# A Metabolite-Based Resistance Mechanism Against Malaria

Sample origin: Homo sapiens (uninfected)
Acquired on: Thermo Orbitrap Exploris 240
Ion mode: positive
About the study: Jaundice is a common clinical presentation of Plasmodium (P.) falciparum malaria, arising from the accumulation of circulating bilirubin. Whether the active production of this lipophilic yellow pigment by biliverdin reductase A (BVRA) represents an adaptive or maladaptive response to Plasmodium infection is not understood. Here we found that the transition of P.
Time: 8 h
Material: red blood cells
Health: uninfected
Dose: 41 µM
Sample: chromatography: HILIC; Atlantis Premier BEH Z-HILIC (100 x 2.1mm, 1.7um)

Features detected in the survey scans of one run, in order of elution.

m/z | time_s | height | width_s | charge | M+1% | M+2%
616.1756 | 3 | 2.0e5 | 3 | 1 | 39 | -
393.3384 | 11 | 1.2e5 | 29 | 1 | 22 | -
707.4897 | 42 | 1.2e5 | 5 | - | - | -
721.5051 | 42 | 1.1e5 | 5 | - | - | -
680.4787 | 43 | 4.2e5 | 6 | 1 | 43 | 13
554.1748 | 43 | 3.7e5 | 5 | 1 | 37 | 27
628.1934 | 43 | 2.9e5 | 5 | 1 | 49 | 28
663.4522 | 43 | 2.4e5 | 5 | 1 | 40 | -
702.2121 | 43 | 1.5e5 | 5 | 1 | 58 | 38
750.4055 | 43 | 1.3e5 | 8 | - | - | -
776.2308 | 43 | 7.3e4 | 4 | - | - | -
448.2896 | 44 | 1.5e5 | 4 | - | - | -
403.2320 | 44 | 1.1e5 | 4 | - | - | -
371.1003 | 44 | 1.0e5 | 6 | - | - | -
604.3832 | 44 | 8.9e4 | 5 | - | - | -
406.2791 | 44 | 7.8e4 | 4 | - | - | -
571.4276 | 44 | 7.6e4 | 5 | - | - | -
463.1297 | 44 | 7.5e4 | 5 | - | - | -
394.3520 | 45 | 5.2e5 | 5 | 1 | 16 | -
378.3570 | 45 | 5.2e5 | 5 | - | - | -
438.3780 | 45 | 2.5e5 | 13 | 1 | 36 | -
319.2836 | 45 | 2.3e5 | 5 | - | - | -
452.3938 | 45 | 2.2e5 | 6 | - | - | -
364.3414 | 45 | 2.2e5 | 6 | 1 | 33 | -
600.4667 | 45 | 1.9e5 | 5 | - | - | -
408.3675 | 45 | 1.9e5 | 8 | - | - | -
422.3833 | 45 | 1.8e5 | 5 | - | - | -
466.4096 | 45 | 1.8e5 | 5 | 1 | 21 | -
644.4928 | 45 | 1.5e5 | 6 | - | - | -
325.2003 | 45 | 1.3e5 | 6 | - | - | -
496.4201 | 45 | 1.3e5 | 12 | - | - | -
688.5189 | 45 | 1.1e5 | 6 | - | - | -
637.4674 | 45 | 1.1e5 | 6 | - | - | -
433.1986 | 45 | 1.1e5 | 6 | - | - | -
510.4354 | 45 | 9.7e4 | 5 | - | - | -
435.1171 | 45 | 9.2e4 | 5 | - | - | -
659.4798 | 45 | 8.2e4 | 5 | - | - | -
267.1715 | 45 | 7.7e4 | 6 | - | - | -
623.4508 | 45 | 7.1e4 | 4 | - | - | -
557.4120 | 45 | 6.9e4 | 4 | - | - | -
